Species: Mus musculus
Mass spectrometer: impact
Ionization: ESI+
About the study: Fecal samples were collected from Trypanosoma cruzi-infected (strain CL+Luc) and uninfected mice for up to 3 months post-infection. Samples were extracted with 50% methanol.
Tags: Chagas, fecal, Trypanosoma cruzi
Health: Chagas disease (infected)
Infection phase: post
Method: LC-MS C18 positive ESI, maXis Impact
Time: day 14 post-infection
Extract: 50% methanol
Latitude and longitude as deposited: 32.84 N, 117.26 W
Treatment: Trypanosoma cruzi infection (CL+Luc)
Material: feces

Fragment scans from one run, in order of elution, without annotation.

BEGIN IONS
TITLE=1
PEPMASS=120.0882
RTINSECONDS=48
77.0442 24
78.0475 6
91.0594 56
92.0610 7
93.0749 5
95.0541 31
102.0534 7
103.0601 100
104.0636 13
105.0501 84
106.0486 4
118.0710 8
120.0864 18
END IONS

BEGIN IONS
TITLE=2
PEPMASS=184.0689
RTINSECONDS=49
91.0596 17
95.0560 8
97.9746 12
113.9685 7
119.0541 11
120.0498 7
123.0496 12
131.9797 8
136.0802 12
138.0592 8
148.0437 100
149.0477 5
150.0568 5
166.0537 17
END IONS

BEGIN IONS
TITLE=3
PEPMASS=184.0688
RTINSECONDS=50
91.0594 16
95.0534 6
97.9732 9
113.9696 7
119.0532 7
120.0489 11
123.0497 3
131.9798 9
136.0454 3
136.0776 4
138.0597 12
148.0437 100
149.0469 5
166.0533 26
END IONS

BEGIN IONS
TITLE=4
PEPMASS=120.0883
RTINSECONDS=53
65.0455 6
77.0439 33
91.0603 42
92.0629 6
93.0747 4
95.0550 32
96.0572 4
102.0516 11
103.0598 100
104.0624 17
105.0499 79
106.0531 6
118.0685 9
120.0861 24
END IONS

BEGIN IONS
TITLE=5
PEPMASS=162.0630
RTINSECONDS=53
79.0613 18
89.0447 65
103.0587 26
105.0511 23
106.0715 15
107.0548 33
116.0543 100
117.0636 26
120.0853 26
133.0567 24
134.0641 79
144.0527 52
160.0791 17
162.0593 65
END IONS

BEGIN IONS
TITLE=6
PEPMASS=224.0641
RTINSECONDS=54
106.0708 5
107.0543 3
116.0543 15
134.0648 23
144.0502 19
162.0593 100
163.0622 8
164.0399 8
END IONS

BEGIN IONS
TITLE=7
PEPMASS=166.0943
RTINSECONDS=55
77.0445 4
79.0602 5
91.0595 7
93.0750 7
95.0542 6
103.0593 77
104.0625 5
105.0497 11
120.0856 100
121.0885 7
END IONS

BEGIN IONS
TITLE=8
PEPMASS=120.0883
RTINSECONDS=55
65.0460 4
77.0439 37
91.0596 68
92.0637 8
93.0761 4
95.0538 32
102.0524 9
103.0591 100
104.0619 14
105.0498 88
106.0541 8
118.0708 14
END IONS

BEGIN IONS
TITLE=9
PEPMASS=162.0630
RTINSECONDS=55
89.0442 51
95.0549 13
103.0591 32
105.0502 24
106.0698 14
107.0545 38
115.0595 18
116.0542 100
117.0615 14
120.0857 46
133.0569 22
134.0647 66
144.0506 32
162.0598 66
END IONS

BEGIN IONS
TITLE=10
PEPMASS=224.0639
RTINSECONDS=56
106.0713 4
116.0543 13
134.0645 23
144.0496 18
162.0595 100
163.0632 4
164.0381 6
END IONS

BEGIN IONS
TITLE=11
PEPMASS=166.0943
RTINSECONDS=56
77.0447 4
79.0604 5
91.0596 8
93.0753 7
95.0543 5
103.0593 78
104.0626 5
105.0496 12
120.0855 100
121.0888 6
END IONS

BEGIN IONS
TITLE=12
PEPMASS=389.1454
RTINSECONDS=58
103.0595 4
120.0855 100
121.0885 8
149.0654 4
162.0585 11
166.0906 63
167.0938 7
END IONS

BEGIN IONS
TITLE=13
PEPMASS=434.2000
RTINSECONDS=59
120.0865 47
127.0912 45
151.0903 17
162.0594 18
166.0889 38
169.1022 100
201.0735 68
215.0894 18
235.0595 16
272.1440 28
289.1716 16
323.1588 51
392.1807 46
416.1814 29
END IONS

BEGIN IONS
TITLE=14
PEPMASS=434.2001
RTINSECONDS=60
120.0859 44
127.0905 46
153.0464 21
166.0916 26
169.1004 100
183.1180 19
201.0727 79
272.1457 32
289.1760 19
306.1295 26
323.1586 37
374.1665 18
392.1789 51
416.1830 37
END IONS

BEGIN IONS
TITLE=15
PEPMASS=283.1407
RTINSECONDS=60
84.0864 12
118.0703 30
120.0854 69
123.0974 21
136.0808 26
142.0904 13
144.0856 29
145.0325 12
146.0638 100
159.0965 11
165.0608 16
170.0631 9
182.0850 9
188.0752 56
END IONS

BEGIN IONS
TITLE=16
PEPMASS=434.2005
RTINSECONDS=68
127.0911 51
159.0635 16
169.1012 100
201.0724 96
235.0610 22
257.1989 15
272.1454 25
289.1719 16
306.1336 19
323.1609 48
374.1687 20
392.1775 49
416.1814 19
417.1637 18
END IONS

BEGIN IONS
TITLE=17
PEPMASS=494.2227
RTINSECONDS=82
127.0908 24
142.0566 24
199.1121 100
231.0832 86
353.1712 22
422.1984 31
476.2105 19
492.2533 21
END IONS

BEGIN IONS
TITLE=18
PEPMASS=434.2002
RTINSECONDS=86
127.0912 34
159.0627 18
169.1014 100
201.0736 72
235.0614 14
240.1745 17
257.2012 18
272.1460 19
289.1720 19
306.1329 17
323.1598 35
374.1694 19
392.1801 51
416.1819 25
END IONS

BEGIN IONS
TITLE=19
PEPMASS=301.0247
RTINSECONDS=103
84.0860 5
107.0620 10
108.0724 28
146.0654 5
159.0830 6
169.0663 8
170.0763 8
185.0873 39
186.0940 100
187.0966 11
204.0356 15
219.0474 10
221.0620 81
223.0608 19
END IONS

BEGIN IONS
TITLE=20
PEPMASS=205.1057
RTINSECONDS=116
115.0599 22
117.0633 13
118.0696 100
119.0734 9
130.0706 21
132.0852 35
142.0699 23
143.0770 51
144.0848 49
146.0643 99
159.0958 18
162.0599 7
170.0628 16
188.0733 20
END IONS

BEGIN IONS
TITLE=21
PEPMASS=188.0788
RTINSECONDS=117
84.0866 7
91.0595 24
115.0590 28
116.0610 7
117.0624 18
118.0699 82
119.0725 5
132.0844 5
142.0691 23
143.0777 100
144.0854 29
146.0636 27
155.0611 7
170.0661 12
END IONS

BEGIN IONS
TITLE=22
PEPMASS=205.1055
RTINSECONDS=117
115.0586 15
117.0627 11
118.0699 100
119.0727 6
130.0697 15
132.0852 28
142.0699 19
143.0772 45
144.0851 45
146.0643 97
147.0691 7
159.0961 15
170.0639 16
188.0749 16
END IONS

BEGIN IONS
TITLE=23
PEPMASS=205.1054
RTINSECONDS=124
91.0598 8
115.0589 21
117.0630 16
118.0700 100
130.0697 19
132.0854 26
142.0693 21
143.0770 47
144.0853 43
146.0648 97
147.0674 7
159.0963 16
170.0640 19
188.0748 16
END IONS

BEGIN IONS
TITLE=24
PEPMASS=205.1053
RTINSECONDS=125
91.0597 7
115.0593 20
117.0641 14
118.0702 100
130.0698 19
132.0857 29
142.0696 19
143.0772 49
144.0851 41
146.0646 85
147.0681 6
159.0959 13
170.0643 17
188.0745 14
END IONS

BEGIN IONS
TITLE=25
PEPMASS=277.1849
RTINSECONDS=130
70.0732 7
82.0710 9
84.0873 12
91.0593 22
100.0811 65
107.0530 10
110.0766 7
116.0767 12
118.0913 52
119.0537 21
128.0765 9
136.0801 100
137.0830 9
234.9577 15
END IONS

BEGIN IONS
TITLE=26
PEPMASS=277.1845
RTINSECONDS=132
70.0711 5
72.0867 7
82.0719 8
91.0598 15
100.0809 67
101.0839 10
116.0746 25
118.0909 44
119.0532 14
120.0834 6
128.0765 7
136.0803 100
169.9374 5
234.9562 7
END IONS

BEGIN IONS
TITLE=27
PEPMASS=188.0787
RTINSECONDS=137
91.0595 18
115.0594 29
116.0657 6
117.0635 15
118.0699 100
119.0730 7
142.0695 27
143.0772 82
144.0833 23
146.0648 33
155.0653 7
170.0631 7
END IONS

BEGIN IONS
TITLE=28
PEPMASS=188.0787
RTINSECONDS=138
91.0596 18
115.0589 35
116.0638 6
117.0624 16
118.0701 100
119.0729 7
142.0698 19
143.0772 74
144.0847 31
146.0646 34
147.0696 3
155.0664 7
170.0639 10
END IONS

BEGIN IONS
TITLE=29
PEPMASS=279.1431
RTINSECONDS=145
70.0723 10
84.0860 3
91.0596 20
100.0807 23
116.0757 29
118.0911 21
119.0544 19
120.0849 7
123.0844 19
136.0802 100
137.0839 8
146.0633 4
END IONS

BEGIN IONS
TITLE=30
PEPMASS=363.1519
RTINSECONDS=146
86.0399 10
86.1019 10
110.0781 10
111.0590 8
129.1084 10
130.0897 10
136.0797 11
156.0799 8
188.0772 7
260.1057 27
278.1169 39
279.1213 7
304.0963 100
305.0995 7
END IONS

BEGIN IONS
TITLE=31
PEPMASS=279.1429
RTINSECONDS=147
70.0709 5
84.0858 4
91.0598 22
100.0814 9
110.0762 3
114.0599 3
116.0755 26
118.0719 4
118.0898 3
119.0535 17
120.0857 8
123.0845 11
136.0804 100
137.0836 9
END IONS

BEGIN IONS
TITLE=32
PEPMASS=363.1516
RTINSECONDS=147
86.0411 8
110.0760 10
130.0896 7
136.0823 8
144.0859 7
167.1113 6
188.0737 6
205.1009 5
260.1068 39
261.1062 6
276.1039 7
278.1159 49
304.0954 100
305.0999 12
END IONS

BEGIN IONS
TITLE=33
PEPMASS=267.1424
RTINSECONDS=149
74.0644 10
84.0864 14
91.0598 6
107.0547 6
110.0761 13
120.0859 100
129.1068 7
131.0543 10
136.0755 8
159.0960 8
161.1111 6
162.0581 6
166.0898 30
221.1655 5
END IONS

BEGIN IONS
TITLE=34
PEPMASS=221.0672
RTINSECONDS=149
79.0356 3
80.0552 6
81.0623 3
107.0657 21
108.0734 76
159.0834 7
168.0584 3
169.0699 5
170.0732 6
185.0858 60
186.0936 100
187.0973 9
219.1518 3
END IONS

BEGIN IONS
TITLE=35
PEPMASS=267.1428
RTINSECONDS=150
70.0725 10
74.0671 12
84.0868 10
103.0619 7
110.0762 11
120.0859 100
129.1060 9
162.0594 9
162.1000 7
163.0582 7
166.0904 23
167.0963 7
176.1092 7
221.1675 7
END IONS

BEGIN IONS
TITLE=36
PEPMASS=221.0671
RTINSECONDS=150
84.0870 8
107.0647 24
108.0726 67
134.0675 3
159.0823 4
169.0697 5
170.0752 3
185.0861 65
186.0937 100
187.0952 5
219.1510 3
END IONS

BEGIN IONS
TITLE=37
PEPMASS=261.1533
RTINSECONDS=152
84.0503 97
84.0867 23
86.1025 100
120.0861 16
130.0553 22
132.0857 30
132.1068 42
142.0556 24
143.1225 17
144.0838 26
152.1119 16
159.0941 17
170.0661 25
198.1164 28
END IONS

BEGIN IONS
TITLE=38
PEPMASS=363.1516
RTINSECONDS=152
86.0408 15
110.0756 4
111.0611 4
150.0593 5
167.1116 5
205.1004 4
219.0785 3
232.1132 7
260.1062 36
276.1033 5
278.1157 40
279.1166 6
304.0959 100
305.0981 13
END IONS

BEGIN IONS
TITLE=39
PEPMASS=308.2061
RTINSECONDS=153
84.0856 20
100.0805 9
101.0828 11
110.0778 14
129.1068 11
137.1118 100
220.1851 15
221.1672 26
222.1731 10
222.1953 9
262.1938 25
264.2097 82
265.2146 13
266.1902 25
END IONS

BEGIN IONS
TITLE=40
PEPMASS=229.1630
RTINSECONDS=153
69.0760 10
70.0717 35
84.0850 3
86.1018 61
116.0756 100
117.0778 5
END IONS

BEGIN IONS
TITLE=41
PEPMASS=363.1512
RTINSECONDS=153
86.0403 8
111.0600 3
144.0848 4
150.0576 4
167.1104 4
176.0744 7
205.1027 4
232.1123 7
260.1064 30
261.1054 4
278.1171 41
279.1182 5
304.0959 100
305.0995 14
END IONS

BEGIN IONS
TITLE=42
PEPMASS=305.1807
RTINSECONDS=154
84.0861 19
85.0347 26
97.0700 11
100.0808 100
125.0639 52
126.0941 10
132.1073 11
137.1116 30
143.0754 28
144.1058 12
146.0856 44
221.1683 11
259.1694 12
264.2097 15
END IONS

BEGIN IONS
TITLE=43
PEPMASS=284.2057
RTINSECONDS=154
122.0891 22
136.0665 100
137.0652 37
147.0959 30
162.0603 18
176.0979 16
177.1426 39
189.1422 72
195.1172 24
203.1582 23
230.1691 46
231.1522 64
249.1631 43
267.1728 59
END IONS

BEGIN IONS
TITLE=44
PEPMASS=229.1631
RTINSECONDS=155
69.0763 7
70.0714 27
84.0861 5
86.1019 65
116.0752 100
117.0765 4
123.0495 4
149.0645 4
182.1223 5
END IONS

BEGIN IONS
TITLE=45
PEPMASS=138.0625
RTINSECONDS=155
78.0403 32
79.0475 22
80.0545 4
91.0606 4
96.0501 35
108.0493 7
124.0429 10
138.0595 100
END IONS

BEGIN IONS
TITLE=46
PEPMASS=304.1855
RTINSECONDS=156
84.0867 15
85.0340 58
86.1017 17
97.0701 17
100.0808 87
102.0970 28
115.0804 20
125.0643 100
143.0750 42
144.1067 15
145.1026 16
146.0860 28
227.0956 22
245.1048 12
END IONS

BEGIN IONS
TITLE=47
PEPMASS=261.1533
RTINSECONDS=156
84.0495 69
84.0862 14
86.1021 47
130.0539 14
132.0845 23
132.1069 22
142.0542 17
142.0694 20
144.0848 19
159.0961 22
170.0653 100
171.0676 15
188.0745 22
198.1179 18
END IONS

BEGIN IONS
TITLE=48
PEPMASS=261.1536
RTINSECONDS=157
84.0501 43
84.0868 18
86.1015 38
120.0839 8
130.0564 12
132.0856 28
132.1057 15
142.0679 26
144.0846 26
146.0687 10
159.0954 21
170.0646 100
188.0745 24
198.1157 15
END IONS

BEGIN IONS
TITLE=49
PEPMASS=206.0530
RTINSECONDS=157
104.0540 5
105.0392 4
132.0491 91
133.0513 5
146.0654 3
148.0437 8
160.0434 21
162.0604 6
178.0538 100
179.0572 5
END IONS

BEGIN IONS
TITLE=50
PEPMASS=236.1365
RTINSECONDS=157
70.0704 7
84.0865 18
86.1020 6
110.0760 15
120.0850 5
130.0896 5
135.0885 5
137.0642 100
138.0647 6
147.1155 7
163.1261 5
175.0899 7
175.1287 11
236.1331 15
END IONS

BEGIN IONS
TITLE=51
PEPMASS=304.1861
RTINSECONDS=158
85.0342 69
86.1021 8
97.0693 19
100.0808 75
115.0803 26
125.0644 100
126.0673 8
132.1063 11
143.0747 35
144.1062 17
145.1033 12
146.0859 20
227.0951 23
245.1050 14
END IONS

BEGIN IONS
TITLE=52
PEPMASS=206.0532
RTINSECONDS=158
104.0529 4
132.0489 65
133.0512 4
148.0433 7
160.0438 16
162.0589 5
178.0540 100
179.0575 5
206.0493 3
END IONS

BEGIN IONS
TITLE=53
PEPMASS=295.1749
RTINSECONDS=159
70.0714 4
84.0872 9
86.1019 19
110.0754 6
122.0385 4
129.1048 4
130.0908 8
136.0813 9
137.0644 100
147.1181 4
165.0602 4
179.0754 9
206.1211 7
236.1317 40
END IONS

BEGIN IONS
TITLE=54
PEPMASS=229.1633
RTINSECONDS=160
70.0717 32
72.0869 22
84.0874 3
86.1025 53
116.0754 100
123.0490 5
149.0648 8
END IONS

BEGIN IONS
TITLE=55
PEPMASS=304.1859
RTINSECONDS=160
85.0342 55
86.1022 7
97.0698 19
100.0812 31
115.0800 22
125.0647 100
126.0680 6
137.1122 6
143.0751 35
144.1066 20
145.1030 8
146.0857 9
227.0951 20
245.1055 12
END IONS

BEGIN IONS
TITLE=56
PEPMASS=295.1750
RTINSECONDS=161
84.0861 8
86.1024 40
100.0824 5
110.0760 10
123.0502 5
130.0925 7
136.0685 19
137.0645 100
147.1180 6
149.0678 5
165.0602 7
179.0738 8
206.1223 12
236.1311 33
END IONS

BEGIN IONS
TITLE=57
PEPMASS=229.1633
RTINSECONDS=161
70.0717 38
72.0865 31
86.1019 49
116.0760 100
117.0778 8
121.0704 4
123.0479 9
149.0640 13
163.0789 4
END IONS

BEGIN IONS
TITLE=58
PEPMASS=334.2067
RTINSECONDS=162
74.0664 16
84.0495 14
86.1020 25
102.0607 26
112.0804 17
129.1063 10
130.0916 100
132.1065 22
136.0811 15
157.1022 15
173.0961 25
175.1114 31
197.1337 12
233.1535 20
END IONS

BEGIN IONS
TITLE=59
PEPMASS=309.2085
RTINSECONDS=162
137.1120 100
138.1142 8
150.1189 5
205.1744 6
220.1846 11
221.1687 37
222.1723 7
222.2001 6
262.1954 15
264.2106 61
265.2139 15
266.1889 32
267.1933 6
290.1912 5
END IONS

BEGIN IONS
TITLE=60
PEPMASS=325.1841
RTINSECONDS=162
70.0722 30
86.1024 66
110.0759 42
116.0756 35
131.0856 38
132.1073 30
134.0647 62
136.0809 33
162.0583 24
179.0849 26
180.0696 27
213.1279 100
221.0957 27
282.1861 37
END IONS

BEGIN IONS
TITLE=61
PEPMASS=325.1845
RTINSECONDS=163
70.0717 26
84.0862 29
86.1020 94
110.0746 41
131.0861 60
132.1069 38
134.0653 65
136.0803 34
137.0646 31
162.0589 35
180.0694 61
213.1279 100
221.0962 44
282.1841 40
END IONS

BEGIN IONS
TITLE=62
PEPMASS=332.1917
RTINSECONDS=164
84.0877 25
86.1024 100
102.0599 17
116.0750 19
124.0461 19
130.0900 49
131.0860 25
132.1081 24
134.0647 30
136.0792 17
177.1060 21
217.1220 21
221.0967 26
289.1399 19
END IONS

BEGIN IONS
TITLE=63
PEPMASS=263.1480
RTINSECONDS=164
70.0714 21
86.1016 5
110.0762 5
115.0597 7
120.0855 13
136.0809 7
137.0658 13
142.0696 23
143.0728 5
145.0818 7
170.0643 100
171.0675 7
188.0750 25
189.1428 5
END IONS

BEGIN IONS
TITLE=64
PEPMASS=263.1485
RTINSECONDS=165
70.0722 16
84.0497 6
84.0854 9
115.0595 10
118.0710 9
120.0841 17
137.0650 13
142.0704 30
146.0667 8
170.0652 100
171.0708 11
175.1252 7
188.0745 29
261.1312 9
END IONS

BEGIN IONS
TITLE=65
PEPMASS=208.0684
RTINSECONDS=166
116.0543 12
132.0491 3
134.0647 16
144.0490 22
148.0444 4
162.0594 100
163.0631 5
178.0544 4
END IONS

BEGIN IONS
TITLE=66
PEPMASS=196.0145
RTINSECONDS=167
95.0001 10
106.0346 16
107.0545 6
108.0485 5
122.0112 39
122.9955 31
134.1021 8
135.0492 6
136.0444 19
150.0056 100
151.0101 6
168.0153 16
177.9997 24
196.0105 64
END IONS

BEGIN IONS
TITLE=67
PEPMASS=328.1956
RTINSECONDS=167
70.0703 23
84.0879 13
86.1030 22
110.0764 83
116.0759 22
156.0829 14
162.0602 96
208.0643 13
213.1279 72
256.0529 13
264.0195 14
282.0315 34
282.1834 100
283.1882 16
END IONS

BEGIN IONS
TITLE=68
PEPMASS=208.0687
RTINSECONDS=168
116.0543 13
134.0647 17
144.0491 25
148.0443 8
162.0594 100
163.0627 7
END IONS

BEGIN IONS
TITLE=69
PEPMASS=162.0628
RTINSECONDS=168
79.0606 5
89.0442 44
91.0592 4
105.0499 4
106.0708 6
107.0540 15
116.0544 100
117.0598 10
133.0569 7
134.0646 44
135.0680 4
144.0494 71
145.0536 5
162.0595 53
END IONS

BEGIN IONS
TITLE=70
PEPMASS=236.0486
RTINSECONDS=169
116.0552 12
133.0565 26
134.0638 16
144.0493 14
161.0524 41
162.0594 100
163.0619 9
176.0748 9
178.0551 22
190.0539 6
192.0362 7
208.0641 12
210.0494 9
220.0302 7
END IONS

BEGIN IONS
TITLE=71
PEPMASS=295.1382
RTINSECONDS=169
84.0500 13
108.0492 33
120.0857 100
126.0602 35
162.0598 20
166.0524 13
166.0919 15
167.0749 18
191.1211 13
208.0619 13
226.0493 13
251.1429 36
252.0498 17
279.1361 17
END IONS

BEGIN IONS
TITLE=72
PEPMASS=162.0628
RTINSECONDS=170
79.0603 4
89.0441 37
105.0499 4
106.0704 7
107.0545 13
116.0545 100
117.0596 10
133.0567 6
134.0649 40
144.0495 59
145.0536 5
162.0593 45
END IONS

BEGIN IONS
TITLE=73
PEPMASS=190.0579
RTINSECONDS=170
89.0444 7
92.0554 10
106.0698 4
107.0527 6
116.0544 55
117.0582 6
134.0647 42
144.0494 61
148.0441 17
162.0595 100
163.0627 4
END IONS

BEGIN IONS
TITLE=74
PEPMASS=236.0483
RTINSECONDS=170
116.0551 13
120.0867 7
133.0572 15
134.0649 17
144.0497 19
146.0652 7
160.0443 8
161.0517 24
162.0591 100
163.0619 8
178.0528 17
208.0077 7
210.0477 12
220.0303 11
END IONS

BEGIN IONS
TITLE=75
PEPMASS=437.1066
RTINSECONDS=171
162.0594 28
163.0629 4
190.0544 4
208.0649 6
230.0463 100
231.0492 12
264.0221 6
282.0318 16
END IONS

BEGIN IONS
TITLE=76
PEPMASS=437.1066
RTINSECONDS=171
162.0592 27
163.0621 3
190.0536 4
208.0642 5
230.0463 100
231.0496 12
264.0215 6
282.0319 14
END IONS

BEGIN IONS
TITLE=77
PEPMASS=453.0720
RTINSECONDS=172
86.1015 13
162.0597 61
163.0650 10
190.0542 14
208.0653 24
225.1022 11
238.0428 11
245.1906 16
246.0175 27
256.0542 24
264.0221 33
282.0316 100
283.0382 17
300.0420 22
END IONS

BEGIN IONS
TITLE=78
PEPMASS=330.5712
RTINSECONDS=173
162.0592 100
163.0630 11
190.0534 5
202.0212 6
210.0475 7
220.0318 8
228.0567 6
238.0426 13
246.0102 5
254.0367 8
256.0526 14
264.0220 15
282.0318 37
300.0417 7
END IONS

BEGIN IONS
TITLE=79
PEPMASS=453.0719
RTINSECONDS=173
86.1020 28
110.0761 10
162.0598 78
190.0530 11
208.0644 22
225.1023 12
238.0423 11
245.1897 44
246.0164 17
256.0542 11
264.0209 28
282.0312 100
283.0367 10
300.0404 19
END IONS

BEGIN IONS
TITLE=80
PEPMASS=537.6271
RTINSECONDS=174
162.0591 100
163.0608 11
187.1479 8
190.0542 31
206.1218 9
208.0643 52
246.0140 8
264.0212 15
282.0320 46
294.2200 20
440.2568 17
453.0628 53
454.0612 12
471.0734 23
END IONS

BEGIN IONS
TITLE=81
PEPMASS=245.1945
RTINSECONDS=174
84.0874 17
86.1021 96
123.1225 7
134.0650 8
144.0491 15
155.1256 8
162.0595 100
192.0367 14
208.0325 7
210.0475 19
218.0154 7
220.0306 8
228.0576 9
238.0417 28
END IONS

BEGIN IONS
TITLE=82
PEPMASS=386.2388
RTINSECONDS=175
83.0660 5
84.0859 4
95.0661 8
110.0766 100
112.0922 6
156.0811 47
157.0829 5
162.0601 7
217.1258 3
338.2097 4
340.2254 64
341.2240 14
342.2386 10
384.2106 5
END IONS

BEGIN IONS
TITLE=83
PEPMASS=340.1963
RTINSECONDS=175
110.0735 7
119.0647 9
120.0845 10
121.0805 30
130.0898 7
136.0801 6
137.0659 6
147.0596 100
147.0964 10
148.0644 9
162.0608 8
163.0907 12
278.1536 6
322.1793 23
END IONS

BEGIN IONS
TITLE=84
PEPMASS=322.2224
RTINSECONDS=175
86.1016 10
110.0753 11
151.1271 100
152.1285 10
162.0582 12
234.1988 12
235.1840 42
236.2146 11
276.2104 24
278.2253 90
279.2316 19
280.1702 15
280.2066 44
320.2006 11
END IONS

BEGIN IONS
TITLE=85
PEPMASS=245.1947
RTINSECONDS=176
69.0753 9
70.0712 6
84.0855 12
86.1022 100
110.0765 8
120.0851 9
123.1194 7
129.1065 7
144.0518 8
155.1203 7
162.0595 36
175.1239 6
202.0207 8
238.0407 10
END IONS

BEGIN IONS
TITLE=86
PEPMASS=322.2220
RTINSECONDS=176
151.1274 100
152.1307 9
234.1994 11
235.1845 40
236.2145 11
260.1257 11
276.2091 21
278.1359 23
278.2263 90
279.2297 13
280.1705 12
280.2054 37
303.1315 7
320.1994 8
END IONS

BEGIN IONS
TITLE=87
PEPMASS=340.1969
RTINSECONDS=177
84.0866 16
86.1029 20
110.0762 23
120.0846 32
121.0810 32
136.0807 17
147.0594 100
162.0597 26
176.0583 16
234.1265 20
235.1314 31
295.1039 16
322.1755 15
338.2095 18
END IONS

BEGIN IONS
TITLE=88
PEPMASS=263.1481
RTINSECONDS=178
70.0721 4
103.0597 10
116.0756 28
120.0856 100
121.0891 7
145.0326 15
149.0650 4
177.0617 15
203.0497 5
221.0597 10
247.0749 6
END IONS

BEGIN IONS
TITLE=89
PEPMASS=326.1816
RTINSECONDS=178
70.0714 7
84.0866 5
86.1022 11
110.0758 17
116.0753 13
120.0864 5
209.0952 4
213.1266 4
246.0477 4
253.1566 5
262.1599 10
265.1578 7
280.1684 100
281.1718 11
END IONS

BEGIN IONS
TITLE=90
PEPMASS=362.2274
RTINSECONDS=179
84.0874 28
85.0348 53
95.0899 55
109.1053 37
110.0751 38
116.0757 20
120.0851 35
137.1003 61
139.0812 28
144.1073 30
165.0948 89
166.0985 20
229.1121 20
239.1317 100
END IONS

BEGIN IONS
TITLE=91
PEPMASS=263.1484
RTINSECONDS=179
70.0723 5
72.0870 7
103.0592 12
116.0753 22
120.0857 100
121.0881 7
177.0633 4
END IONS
